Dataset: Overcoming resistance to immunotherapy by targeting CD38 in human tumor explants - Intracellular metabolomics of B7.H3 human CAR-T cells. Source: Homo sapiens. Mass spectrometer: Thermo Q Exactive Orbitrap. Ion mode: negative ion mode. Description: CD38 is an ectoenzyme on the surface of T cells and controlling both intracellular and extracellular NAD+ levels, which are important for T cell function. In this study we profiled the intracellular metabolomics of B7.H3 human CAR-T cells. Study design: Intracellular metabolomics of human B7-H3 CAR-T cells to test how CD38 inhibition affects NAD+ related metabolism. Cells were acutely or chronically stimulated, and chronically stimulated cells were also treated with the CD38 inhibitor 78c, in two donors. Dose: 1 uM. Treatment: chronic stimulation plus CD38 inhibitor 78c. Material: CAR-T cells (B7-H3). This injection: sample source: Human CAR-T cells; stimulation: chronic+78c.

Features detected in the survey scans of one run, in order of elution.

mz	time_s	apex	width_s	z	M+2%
344.055	607	2.7e5	8	-	-
291.035	607	2.6e5	29	-	-
164.048	607	2.5e5	6	-	-
350.053	607	2.3e5	15	1	-
358.051	608	6.2e5	9	-	-
395.063	608	4.7e5	16	-	-
289.020	608	2.9e5	14	-	-
333.074	608	2.8e5	9	-	-
346.056	608	2.5e5	12	-	-
335.090	608	2.3e5	10	-	-
306.063	608	2.1e5	14	-	-
291.083	609	3.5e5	12	-	-
271.104	609	3.3e5	12	-	-
381.030	609	3.1e5	30	-	-
319.030	609	2.5e5	16	-	-
221.030	609	2.1e5	22	-	-
352.069	609	1.8e5	14	-	-
448.004	609	1.7e5	15	-	-
302.051	610	6.4e5	19	1	-
199.024	610	4.8e5	22	-	-
187.025	610	2.5e5	53	-	-
243.025	610	2.4e5	15	-	-
277.943	610	2.1e5	16	-	-
181.014	610	2.1e5	22	-	-
469.082	610	1.9e5	15	-	-
125.900	610	1.9e5	19	-	-
346.007	612	1.4e6	16	-	-
487.099	612	1.3e6	10	1	-
256.046	612	8.2e5	10	-	-
127.999	612	7.1e5	54	-	-
428.026	612	6.8e5	10	-	-
345.011	612	4.4e5	15	-	-
329.120	612	4.1e5	14	-	-
364.985	612	3.8e5	30	-	-
273.037	612	3.4e5	9	-	-
202.012	612	2.8e5	15	-	-
166.998	612	2.5e5	12	-	-
307.030	612	2.1e5	14	-	-
461.073	612	1.9e5	36	-	-
338.090	612	1.9e5	17	-	-
415.998	612	1.7e5	15	-	-
338.021	613	4.4e5	12	-	-
442.962	613	3.1e5	29	-	-
276.072	613	1.9e5	34	-	-
279.083	614	3.1e5	12	-	-
267.033	615	5.5e5	20	-	-
373.084	615	4.1e5	12	-	-
227.019	615	2.7e5	13	-	-
165.053	615	1.9e5	17	-	-
248.038	615	1.9e5	19	-	-
193.035	615	1.8e5	25	-	-
347.007	615	1.7e5	14	-	-
218.030	616	1.3e6	67	-	-
363.072	616	1.0e6	20	-	-
302.533	616	7.9e5	13	-	-
202.035	616	4.7e5	10	-	-
538.147	616	3.8e5	8	-	-
190.052	616	3.7e5	19	-	-
371.046	616	3.4e5	23	-	-
367.076	616	2.8e5	10	-	-
226.030	616	2.4e5	17	-	-
359.087	616	2.1e5	8	-	-
261.024	616	2.1e5	14	-	-
389.057	616	1.9e5	16	-	-
565.111	616	1.8e5	8	-	-
381.069	616	1.8e5	19	-	-
301.067	617	1.1e6	13	1	-
98.024	617	4.5e5	34	-	-
628.057	617	4.1e5	12	-	-
323.028	617	2.3e5	13	-	-
226.035	617	1.9e5	19	-	-
96.977	619	9.6e5	63	-	-
378.065	619	6.7e5	12	1	19
381.083	619	4.8e5	12	-	-
355.051	619	3.3e5	34	-	-
202.072	619	3.0e5	16	-	-
124.040	619	1.8e5	15	-	-
279.035	619	1.7e5	20	-	-
219.050	620	1.1e6	10	1	-
316.064	620	5.8e5	12	-	-
196.025	620	5.4e5	13	-	-
613.141	620	4.4e5	12	1	-
318.094	620	2.3e5	12	-	-
189.051	620	2.1e5	31	-	-
411.078	620	1.9e5	8	-	-
125.900	620	1.9e5	6	-	-
396.076	621	3.7e5	12	-	-
303.035	621	2.6e5	20	-	-
185.056	621	1.9e5	10	-	-
228.051	622	7.3e5	15	1	-
339.056	622	4.8e5	14	-	-
246.109	622	3.9e5	19	-	-
361.017	622	2.7e5	10	-	-
340.026	622	2.4e5	13	-	-
298.054	622	1.8e5	9	-	-
116.983	623	3.9e5	12	-	-
446.074	623	2.6e5	13	-	-
157.014	623	2.4e5	16	-	-
231.050	623	2.2e5	15	-	-
258.038	624	2.1e5	9	-	-
125.899	624	2.1e5	10	-	-
373.971	624	1.9e5	48	-	-
147.023	625	3.8e5	15	-	-
418.043	625	2.6e5	14	-	-
439.012	625	2.1e5	17	-	-
343.041	627	3.4e5	21	-	-
129.014	627	3.1e5	9	-	-
181.061	627	2.5e5	13	-	-
343.028	628	9.6e5	20	1	12
336.104	628	8.9e5	24	-	-
443.013	628	7.7e5	14	-	-
293.996	628	6.4e5	26	-	-
365.052	628	5.9e5	19	-	-
151.051	628	3.4e5	20	-	-
637.049	628	3.3e5	15	-	-
306.968	628	3.1e5	16	-	-
250.986	628	3.1e5	27	-	-
488.022	628	2.8e5	20	-	-
168.954	628	2.8e5	22	-	-
366.989	628	2.7e5	15	-	-
655.059	628	2.3e5	14	-	-
233.006	628	1.8e5	19	-	-
151.040	628	1.7e5	9	-	-
83.014	629	1.4e6	21	-	-
441.049	629	1.1e6	15	1	-
71.014	629	1.1e6	27	-	-
361.039	629	8.3e5	19	-	-
191.010	629	6.4e5	17	-	-
251.017	629	4.9e5	19	-	-
216.019	629	4.0e5	15	-	-
251.003	629	3.7e5	21	-	-
304.988	629	3.4e5	19	-	-
299.038	629	3.2e5	17	-	-
409.014	629	3.2e5	16	-	-
173.026	629	3.1e5	16	-	-
520.989	629	2.8e5	14	-	-
163.051	629	2.6e5	13	-	-
188.986	629	2.3e5	36	-	-
327.046	629	2.2e5	9	-	-
263.017	629	2.1e5	19	-	-
229.082	629	1.9e5	20	-	-
435.057	629	1.8e5	10	-	-
519.073	629	1.8e5	7	-	-
191.047	629	1.7e5	9	-	-
96.977	630	9.8e5	58	-	-
505.030	630	7.5e5	16	1	-
213.001	630	5.4e5	21	-	-
301.017	630	2.7e5	19	-	-
94.984	630	2.3e5	31	-	-
208.046	630	2.2e5	21	-	-
421.002	630	2.1e5	15	-	-
217.015	631	1.4e6	17	-	-
425.002	631	1.3e6	19	1	-
363.037	631	7.9e5	20	1	-
347.042	631	6.4e5	16	1	-
319.047	631	3.5e5	14	-	-
619.039	631	3.1e5	16	-	-
378.036	631	2.4e5	20	-	-
413.014	631	2.3e5	13	-	-
528.130	631	2.0e5	8	-	-
380.051	631	1.8e5	20	-	-
424.041	632	1.3e6	13	-	-
405.028	632	1.2e6	22	-	-
281.027	632	7.2e5	19	-	-
144.006	632	3.8e5	56	-	-
362.041	632	3.5e5	15	-	-
100.012	632	2.7e5	17	-	-
124.019	632	1.9e5	9	-	-
487.019	634	1.5e6	17	-	-
73.029	634	7.9e5	23	-	-
239.016	634	6.3e5	12	-	-
381.048	634	5.1e5	20	-	-
502.979	634	4.3e5	15	-	-
116.983	634	3.9e5	26	-	-
399.041	634	3.8e5	13	-	-
423.022	634	3.3e5	8	-	-
249.026	634	3.3e5	12	-	-
486.023	634	3.0e5	20	-	-
204.998	634	2.9e5	34	-	-
228.996	634	2.5e5	10	-	-
417.050	634	2.4e5	14	-	-
504.033	634	1.9e5	19	-	-
461.023	634	1.9e5	14	-	-
295.995	634	1.8e5	22	-	-
379.032	635	9.7e5	22	-	-
130.998	635	7.8e5	23	-	-
154.998	635	3.1e5	24	-	-
396.046	635	1.7e5	17	-	-
397.042	636	6.4e5	17	-	-
251.040	636	2.5e5	27	-	-
421.023	636	2.0e5	12	-	-
206.996	636	2.0e5	31	-	-
129.015	636	2.0e5	7	-	-
125.900	636	1.9e5	6	-	-
269.012	636	1.9e5	13	-	-
179.019	636	1.8e5	17	-	-
192.972	637	2.4e5	28	-	-
408.991	638	2.2e5	33	-	-
242.030	639	7.0e5	16	1	-
265.056	639	4.4e5	14	-	-
223.024	641	4.3e5	12	-	-
371.974	641	3.7e5	45	-	-
285.024	641	3.6e5	13	-	-
241.035	641	2.2e5	29	-	-
390.981	642	1.5e6	67	1	-
372.970	642	1.3e6	79	-	-
390.048	642	1.7e5	11	-	-
468.958	643	5.5e5	41	1	-
245.971	643	4.3e5	13	-	-
163.113	643	3.3e5	446	-	-
450.947	643	3.0e5	29	1	-
219.050	643	3.0e5	12	-	-
389.985	644	4.2e5	53	-	-
362.036	644	3.9e5	11	-	-
386.034	644	2.9e5	8	-	-
276.931	644	2.5e5	32	-	-
372.038	644	2.4e5	9	-	-
240.051	644	2.2e5	19	-	-
194.045	644	2.1e5	23	-	-
324.033	644	2.1e5	9	-	-
546.934	644	1.8e5	25	-	-
94.983	644	1.7e5	22	-	-
258.061	645	1.4e6	9	1	-
133.014	645	1.4e6	5	-	-
302.051	645	1.2e6	11	1	-
226.035	645	9.1e5	9	1	-
170.009	645	9.0e5	9	-	-
371.025	645	8.9e5	13	1	-
110.024	645	4.8e5	45	-	-
442.962	645	3.1e5	12	-	-
182.045	645	3.1e5	13	-	-
300.035	645	2.0e5	21	-	-
222.040	646	3.2e5	13	-	-
114.019	646	2.6e5	35	-	-
198.040	646	2.5e5	14	-	-
364.985	646	2.1e5	13	-	-
378.020	646	1.7e5	31	-	-
217.035	648	1.4e6	14	1	-
126.019	648	6.9e5	12	-	-
194.007	648	5.7e5	12	-	-
238.035	648	2.1e5	14	-	-
127.003	649	1.3e6	19	1	-
142.014	649	6.4e5	13	-	-
205.035	649	3.2e5	16	-	-
221.030	649	3.1e5	16	-	-
204.015	649	2.0e5	14	-	-
395.027	650	1.1e6	29	-	-
175.024	650	6.2e5	21	-	-
376.020	650	3.7e5	30	-	-
337.088	651	1.5e6	20	1	-
377.016	651	1.3e6	33	-	-
206.030	651	6.1e5	12	-	-
362.084	651	5.5e5	16	1	-
236.041	651	5.0e5	13	-	-
351.037	651	4.4e5	11	-	-
170.045	651	3.8e5	14	-	-
333.027	651	3.6e5	9	-	-
160.025	651	3.6e5	16	-	-
168.990	651	3.5e5	10	-	-
363.001	651	3.5e5	10	-	-
369.031	651	3.4e5	14	-	-
394.031	651	2.6e5	13	-	-
479.067	651	1.9e5	18	-	-
280.977	652	8.0e5	16	-	-
323.061	652	5.9e5	16	-	-
259.022	652	5.4e5	21	-	-
178.051	652	5.0e5	18	-	-
341.072	652	4.1e5	38	-	-
291.083	652	3.7e5	16	-	-
187.024	652	3.5e5	21	-	-
319.011	652	2.9e5	9	-	-
312.007	652	2.7e5	43	-	-
299.014	652	2.6e5	13	-	-
242.054	652	2.2e5	10	-	-
409.098	652	2.2e5	20	-	-
261.061	652	1.9e5	19	-	-
136.040	652	1.9e5	16	-	-
286.970	652	1.7e5	14	-	-
236.987	653	1.4e6	10	-	-
161.045	653	1.4e6	13	1	-
358.955	653	1.2e6	13	1	-
364.057	653	8.8e5	8	-	-
321.063	653	8.6e5	8	-	-
201.037	653	7.8e5	12	-	-
363.067	653	6.5e5	16	-	-
357.958	653	3.3e5	13	-	-
436.932	653	3.3e5	13	-	-
531.053	653	3.2e5	8	1	-
261.024	653	3.1e5	23	-	-
523.068	653	3.1e5	9	-	-
235.991	653	3.1e5	10	-	-
313.968	653	2.8e5	9	-	-
241.029	653	2.3e5	13	-	-
279.981	653	2.2e5	16	-	-
183.041	653	2.0e5	9	-	-
362.006	653	1.9e5	13	-	-
293.068	653	1.7e5	9	-	-
283.029	655	1.2e6	13	-	-
314.965	655	9.7e5	9	1	-
379.068	655	5.0e5	10	-	-
125.024	655	4.5e5	19	-	-
367.105	655	4.2e5	9	-	-
359.119	655	4.0e5	10	-	-
282.033	655	3.3e5	12	-	-
233.030	655	2.9e5	27	-	-
360.010	655	2.3e5	12	-	-
367.039	655	2.2e5	20	-	-
549.952	655	2.1e5	14	-	-
208.993	655	1.8e5	15	-	-
277.032	655	1.7e5	8	-	-
279.071	656	1.2e6	13	1	-
313.003	656	8.7e5	48	-	-
407.083	656	5.1e5	16	-	-
527.973	656	5.0e5	12	-	-
397.079	656	4.9e5	9	-	-
213.051	656	4.6e5	9	-	-
278.951	656	4.6e5	21	-	-
174.947	656	4.5e5	15	-	-
427.035	656	4.4e5	12	-	-
527.008	656	3.1e5	9	-	-
205.052	656	3.0e5	10	-	-
243.014	656	2.8e5	21	-	-
221.012	656	2.7e5	13	-	-
263.040	656	2.5e5	33	-	-
505.012	656	2.3e5	13	-	-
449.031	656	1.9e5	12	-	-
392.903	656	1.9e5	16	-	-
142.998	657	1.5e6	12	-	-
361.007	657	9.9e5	12	-	-
170.993	657	9.8e5	13	-	-
232.924	657	9.7e5	27	-	-
124.988	657	7.6e5	12	-	-
140.983	657	5.2e5	12	-	-
141.019	657	4.5e5	20	-	-
293.051	657	3.6e5	20	-	-
545.967	657	3.2e5	15	-	-
259.045	657	3.2e5	22	-	-
257.041	657	2.9e5	13	-	-
264.473	657	2.7e5	19	-	-
229.035	657	2.7e5	19	-	-
252.924	657	2.6e5	12	-	-
292.891	657	2.4e5	7	-	-
297.025	657	2.3e5	12	-	-
234.913	657	2.1e5	9	-	-
215.019	657	2.1e5	29	-	-
310.901	657	1.9e5	12	-	-
371.538	657	1.8e5	13	-	-
565.955	657	1.8e5	12	-	-
170.997	657	1.7e5	19	-	-
421.062	657	1.7e5	16	-	-
583.965	657	1.7e5	12	-	-
78.959	658	4.0e5	19	-	-
431.046	658	3.1e5	15	-	-
516.972	658	2.8e5	10	2	-
288.949	659	9.2e5	18	-	-
445.053	659	9.0e5	11	1	-
461.057	659	5.4e5	13	1	-
185.009	660	1.4e6	11	1	-
88.988	660	1.1e6	43	-	-
257.030	660	7.2e5	15	-	-
558.911	660	5.9e5	21	-	-
367.051	660	4.3e5	11	-	-
213.040	660	3.7e5	13	-	-
186.004	660	3.0e5	8	-	-
289.032	660	2.8e5	8	-	-
266.087	660	2.6e5	14	-	-
195.029	660	2.6e5	11	-	-
287.953	660	2.5e5	18	-	-
465.088	660	2.5e5	9	-	-
270.938	660	2.3e5	20	-	-
366.927	660	2.1e5	19	-	-
380.063	660	2.1e5	12	-	-
281.051	660	1.9e5	16	-	-
194.905	660	1.8e5	16	-	-
282.993	660	1.8e5	20	-	-
201.004	662	8.0e5	12	-	-
210.972	662	4.4e5	21	-	-
247.045	662	4.0e5	29	-	-
231.050	662	1.7e5	11	-	-
395.063	663	5.4e5	14	-	-
273.024	663	5.0e5	12	-	-
146.993	663	4.8e5	7	-	-
113.024	663	3.8e5	35	-	-
307.030	663	3.3e5	12	-	-
201.040	663	2.8e5	14	-	-
270.025	663	2.4e5	9	-	-
394.067	663	1.9e5	12	-	-
477.068	664	6.0e5	9	-	-
466.942	664	5.5e5	7	1	-
149.009	664	4.2e5	9	-	-
249.061	664	1.9e5	13	-	-
194.939	664	1.7e5	28	-	-
425.037	665	1.4e6	5	1	-
406.031	665	7.5e5	7	-	-
183.029	665	2.6e5	16	-	-
118.014	665	2.2e5	10	-	-
394.031	665	1.8e5	8	-	-
392.015	666	1.3e6	10	-	-
349.021	666	2.9e5	10	-	-
233.010	666	2.1e5	27	-	-
